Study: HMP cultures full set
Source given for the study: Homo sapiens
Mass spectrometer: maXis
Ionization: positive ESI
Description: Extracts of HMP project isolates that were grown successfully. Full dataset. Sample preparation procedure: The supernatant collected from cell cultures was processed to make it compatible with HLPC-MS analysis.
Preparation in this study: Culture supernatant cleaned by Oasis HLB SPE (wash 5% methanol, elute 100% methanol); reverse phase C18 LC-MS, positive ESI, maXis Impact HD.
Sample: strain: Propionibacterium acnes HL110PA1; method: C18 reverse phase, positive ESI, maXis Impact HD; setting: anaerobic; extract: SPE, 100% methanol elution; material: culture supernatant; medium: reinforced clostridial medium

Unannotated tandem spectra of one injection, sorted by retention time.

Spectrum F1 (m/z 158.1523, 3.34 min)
102.0881 <15> 102.9412 <4> 103.0935 <6>
115.9552 <9> 124.0379 <2> 134.9961 <3>
135.0038 <5> 145.0385 <5> 150.9714 <5>
153.9771 <7> 158.1515 <100>

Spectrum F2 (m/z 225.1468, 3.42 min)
95.0401 <8> 123.1178 <15> 125.9871 <12>
139.0385 <10> 141.9544 <8> 143.9954 <8>
148.9505 <14> 159.0663 <5> 167.1642 <8>
171.0341 <16> 171.0988 <7> 177.0880 <8>
182.0318 <9> 184.2047 <14> 189.0188 <10>
192.0730 <15> 198.1326 <8> 199.1755 <11>
206.1308 <11> 210.0989 <7> 210.1265 <9>
225.1501 <100>

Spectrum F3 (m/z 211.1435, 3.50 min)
82.0653 <5> 84.9605 <4> 86.0955 <7>
98.0573 <3> 114.0518 <7> 114.0898 <11>
119.0711 <3> 131.9270 <4> 135.0550 <3>
138.1288 <5> 154.0760 <6> 155.1102 <3>
165.1342 <4> 183.1446 <4> 185.1684 <3>
199.0332 <5> 199.0632 <3> 211.1410 <100>

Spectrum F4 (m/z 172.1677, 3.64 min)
84.9585 <13> 88.9505 <10> 99.9875 <13>
111.1137 <12> 114.0909 <13> 126.0949 <8>
130.0519 <11> 130.1260 <12> 131.0675 <16>
132.0034 <10> 133.9255 <10> 138.9893 <10>
150.0207 <5> 172.1689 <100>

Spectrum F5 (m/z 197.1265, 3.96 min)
86.0911 <9> 98.0580 <25> 100.0745 <12>
121.0390 <12> 124.1130 <5> 125.9605 <14>
137.9482 <12> 140.0313 <10> 150.0992 <11>
152.1066 <12> 163.1508 <9> 167.0475 <10>
168.0766 <20> 169.1358 <6> 177.0075 <8>
188.2021 <19> 197.1287 <100>

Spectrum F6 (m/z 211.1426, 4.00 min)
86.0952 <20> 98.0598 <22> 100.0739 <5>
114.0863 <5> 125.9908 <4> 136.1065 <5>
150.9713 <5> 154.0597 <4> 155.0685 <4>
155.1508 <3> 155.9764 <6> 171.0020 <5>
171.0310 <5> 175.1028 <5> 184.1504 <4>
186.9995 <3> 194.9841 <4> 211.1409 <100>

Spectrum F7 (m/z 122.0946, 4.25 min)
80.0658 <9> 103.0506 <8> 105.0688 <100>
122.0913 <30>

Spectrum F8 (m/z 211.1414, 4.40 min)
86.0938 <29> 98.0582 <4> 110.0575 <7>
114.0909 <5> 131.9252 <6> 138.1274 <13>
139.1301 <6> 143.0331 <5> 143.9937 <4>
149.9397 <3> 153.0648 <4> 153.1233 <5>
154.0728 <4> 155.1471 <5> 158.0341 <8>
183.1503 <5> 211.1428 <100>

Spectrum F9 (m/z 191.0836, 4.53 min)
84.9580 <7> 126.0907 <8> 159.9760 <8>
163.0762 <5> 165.0696 <15> 167.9484 <4>
171.0335 <5> 187.0540 <10> 189.0659 <10>
191.0839 <100>

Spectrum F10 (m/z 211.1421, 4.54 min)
80.9485 <5> 86.0925 <31> 86.1128 <9>
98.0576 <17> 114.0885 <7> 127.0847 <6>
131.9273 <4> 138.1065 <5> 143.9997 <3>
153.0729 <8> 154.0763 <6> 165.0655 <7>
168.9234 <5> 183.1463 <9> 198.9504 <8>
211.1428 <100>

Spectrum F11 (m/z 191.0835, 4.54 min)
82.9808 <14> 107.9278 <8> 128.0599 <9>
130.8869 <10> 138.9585 <6> 149.0014 <11>
149.0348 <12> 149.9212 <7> 165.0649 <9>
169.9734 <9> 178.2050 <16> 185.9712 <11>
189.0651 <42> 191.0855 <100>

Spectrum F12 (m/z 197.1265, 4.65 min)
110.0594 <5> 113.0717 <4> 114.9722 <5>
124.1095 <6> 124.1293 <5> 125.9621 <6>
137.1256 <6> 141.1403 <5> 147.0494 <6>
150.1299 <7> 152.0622 <7> 154.0705 <12>
156.9803 <4> 172.9552 <7> 174.9812 <5>
179.0631 <6> 180.9650 <6> 186.0277 <7>
197.1268 <100>

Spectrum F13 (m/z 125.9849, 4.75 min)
77.0168 <18> 79.0157 <15> 82.0633 <13>
84.9589 <100> 102.9713 <8> 108.0419 <23>
109.0300 <9> 115.9621 <15> 120.9820 <14>

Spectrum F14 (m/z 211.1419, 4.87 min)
86.0989 <14> 98.0958 <9> 99.0642 <7>
114.0901 <7> 120.0823 <7> 138.1227 <14>
154.0693 <5> 155.1539 <4> 166.1080 <5>
183.1514 <6> 185.1652 <5> 189.0448 <6>
191.0721 <8> 193.0193 <5> 208.0512 <5>
211.1421 <100>

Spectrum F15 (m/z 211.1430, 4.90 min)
83.0187 <6> 86.0963 <14> 98.0584 <7>
123.0933 <7> 123.1112 <6> 138.0554 <6>
155.1517 <8> 156.1360 <6> 174.9911 <5>
183.1545 <10> 184.1523 <8> 195.1253 <4>
211.1410 <100>

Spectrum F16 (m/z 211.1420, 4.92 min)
86.0958 <14> 87.9543 <3> 88.0982 <3>
97.0647 <3> 98.0589 <3> 114.0890 <3>
138.1246 <4> 139.1351 <3> 154.0414 <3>
154.0715 <2> 175.1120 <2> 183.1490 <3>
185.1600 <2> 187.9839 <3> 197.1911 <4>
211.1425 <100>

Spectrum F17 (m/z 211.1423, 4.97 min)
84.0789 <10> 86.0948 <46> 98.0582 <25>
114.0806 <9> 130.9985 <13> 134.0081 <7>
145.9994 <11> 165.0099 <11> 169.0246 <5>
178.0310 <12> 179.9560 <8> 183.1455 <27>
194.0738 <7> 211.1407 <100>

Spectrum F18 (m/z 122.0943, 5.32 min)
103.0551 <17> 105.0679 <100> 106.0726 <5>
122.0968 <36>

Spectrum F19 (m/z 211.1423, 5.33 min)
81.0379 <5> 86.0939 <15> 98.0580 <9>
110.0564 <4> 126.9827 <6> 153.1625 <5>
157.9829 <3> 170.9956 <3> 172.1138 <3>
211.1413 <100>

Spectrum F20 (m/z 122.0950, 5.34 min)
105.0695 <100> 106.0711 <13> 107.9476 <5>
122.0973 <39>

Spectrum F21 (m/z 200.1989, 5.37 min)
83.0830 <20> 84.0402 <7> 84.0775 <5>
86.1048 <8> 88.0728 <7> 109.0957 <7>
123.1140 <7> 125.0938 <5> 159.9582 <7>
177.0811 <11> 178.9986 <8> 179.9874 <10>
200.2003 <100>

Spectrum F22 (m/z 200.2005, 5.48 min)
83.0817 <10> 85.1030 <9> 109.0964 <9>
136.9240 <7> 154.0672 <7> 155.0046 <7>
155.9699 <10> 165.9947 <10> 171.1563 <13>
200.1984 <100>

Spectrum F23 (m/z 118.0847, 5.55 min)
76.9359 <8> 88.0040 <12> 96.5096 <8>
118.0841 <100>

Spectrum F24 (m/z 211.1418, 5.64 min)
86.0938 <54> 87.0909 <10> 97.0636 <13>
98.0622 <21> 111.9705 <11> 138.1247 <6>
152.1093 <5> 154.0650 <9> 166.0923 <7>
184.1479 <7> 187.0293 <4> 195.0843 <8>
200.0792 <9> 211.1414 <100>

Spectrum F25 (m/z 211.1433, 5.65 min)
86.0934 <18> 94.0607 <7> 98.0600 <15>
114.0950 <7> 140.1364 <7> 145.9394 <8>
149.0106 <9> 154.0777 <7> 155.1508 <10>
168.1293 <9> 183.1476 <7> 187.9865 <6>
188.0209 <4> 192.0497 <8> 211.1407 <100>

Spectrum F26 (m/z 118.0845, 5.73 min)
79.0168 <10> 89.9063 <4> 94.9410 <9>
104.9323 <6> 107.0127 <6> 118.0844 <100>

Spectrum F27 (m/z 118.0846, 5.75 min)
112.9490 <13> 118.0846 <100>

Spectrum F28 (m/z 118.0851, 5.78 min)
99.5121 <9> 118.0842 <100>

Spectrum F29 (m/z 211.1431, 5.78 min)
86.0949 <7> 98.0584 <17> 109.0308 <5>
119.9646 <4> 127.0858 <5> 136.0899 <3>
138.0749 <5> 138.1237 <13> 139.1350 <6>
171.1092 <5> 175.0465 <6> 183.1548 <5>
211.1415 <100>

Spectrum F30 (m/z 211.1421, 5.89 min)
86.0943 <19> 98.0603 <11> 114.0660 <4>
114.0868 <5> 127.0860 <7> 140.1450 <3>
164.1094 <3> 171.0028 <4> 171.1102 <3>
179.0579 <3> 183.1496 <7> 196.1245 <3>
211.1414 <100>

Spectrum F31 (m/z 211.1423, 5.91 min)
80.9461 <3> 84.9585 <3> 86.0937 <12>
87.0979 <6> 138.1341 <5> 154.0722 <10>
155.0767 <5> 167.9683 <3> 169.0938 <4>
170.9295 <4> 179.0718 <4> 188.9930 <4>
193.1335 <4> 208.0582 <6> 211.1413 <100>

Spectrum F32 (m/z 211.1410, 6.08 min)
84.0768 <3> 84.9557 <3> 86.0958 <11>
87.0973 <3> 98.0594 <7> 99.0629 <5>
128.0693 <3> 136.1179 <3> 140.1388 <4>
154.0750 <3> 167.1530 <3> 183.1471 <9>
194.1140 <3> 211.1418 <100>

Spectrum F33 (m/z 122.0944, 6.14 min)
77.0410 <7> 105.0673 <100> 106.0688 <10>
107.0566 <9> 122.0943 <23>

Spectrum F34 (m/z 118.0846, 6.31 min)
94.9414 <20> 99.0444 <8> 114.9528 <11>
118.0842 <100>

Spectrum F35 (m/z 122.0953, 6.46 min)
93.0075 <8> 96.0188 <11> 105.0695 <100>
122.0948 <21>

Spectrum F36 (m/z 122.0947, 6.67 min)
92.9019 <10> 99.9463 <5> 105.0681 <100>
106.0719 <8> 119.0144 <11> 122.0948 <35>

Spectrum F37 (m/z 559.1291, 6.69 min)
75.0432 <3> 107.9671 <3> 147.0640 <2>
166.0819 <2> 173.1340 <2> 181.0437 <3>
186.9879 <3> 208.0284 <3> 220.1126 <3>
223.0511 <2> 225.0621 <5> 226.0558 <4>
266.9996 <3> 270.9759 <2> 271.0411 <3>
299.0805 <3> 300.0602 <2> 304.0176 <2>
344.1778 <3> 355.0706 <3> 356.0544 <3>
357.0733 <11> 369.1793 <2> 431.7089 <2>
457.1036 <4> 506.7971 <4> 520.2971 <2>
559.1276 <100>

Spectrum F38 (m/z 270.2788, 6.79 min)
207.2015 <82> 230.1406 <100> 250.0365 <73>

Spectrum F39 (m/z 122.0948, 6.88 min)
79.0546 <8> 92.9022 <10> 103.0549 <8>
105.0693 <100> 122.0957 <47>

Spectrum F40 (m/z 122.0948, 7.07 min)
105.0679 <100> 122.0972 <22>

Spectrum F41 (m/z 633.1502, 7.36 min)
80.9445 <4> 132.0318 <2> 149.0433 <3>
191.0032 <4> 207.0299 <3> 212.0107 <2>
223.0599 <2> 224.0569 <3> 225.0602 <3>
226.0636 <3> 238.0129 <3> 248.9921 <4>
252.8784 <3> 283.0538 <4> 298.0824 <3>
304.0379 <2> 335.0322 <3> 358.0936 <2>
365.8138 <2> 371.0930 <3> 372.1007 <3>
373.0956 <4> 374.0903 <2> 374.1241 <3>
376.0746 <3> 384.7929 <2> 431.0874 <4>
633.1470 <100>

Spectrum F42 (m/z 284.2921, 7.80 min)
113.0082 <15> 135.0932 <10> 156.0078 <23>
193.8868 <10> 215.8848 <7> 228.8656 <14>
233.8947 <8> 235.8989 <9> 243.8857 <32>
258.8780 <17> 261.8871 <22> 263.8857 <7>
265.2489 <7> 279.9475 <10> 280.9068 <7>
284.2901 <100>

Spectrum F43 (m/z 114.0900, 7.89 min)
74.9398 <12> 90.0010 <11> 99.0035 <14>
103.9473 <10> 114.0899 <100>

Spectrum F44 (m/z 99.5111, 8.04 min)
78.9968 <6> 83.9953 <15> 88.0019 <50>
92.9401 <6> 97.0084 <100> 97.9983 <11>

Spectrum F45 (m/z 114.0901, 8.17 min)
80.0455 <5> 100.0078 <10> 102.0077 <5>
112.0128 <6> 114.0908 <100>

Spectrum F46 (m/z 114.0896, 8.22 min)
74.9316 <6> 99.0035 <17> 114.0907 <100>

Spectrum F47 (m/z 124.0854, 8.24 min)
101.9468 <7> 106.0692 <7> 115.9595 <7>
116.9612 <5> 124.0842 <100>

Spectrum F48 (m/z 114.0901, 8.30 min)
85.9918 <8> 100.0055 <11> 114.0889 <100>

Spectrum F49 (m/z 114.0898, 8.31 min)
74.9364 <3> 86.0992 <7> 89.9975 <7>
92.9474 <5> 100.0037 <14> 114.0901 <100>

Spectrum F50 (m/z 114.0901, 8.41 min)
74.9347 <4> 89.9977 <20> 92.9477 <9>
97.0603 <10> 99.9447 <7> 114.0914 <100>

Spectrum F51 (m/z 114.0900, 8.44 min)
74.9338 <2> 80.9947 <7> 91.0026 <4>
100.0025 <2> 114.0888 <100>
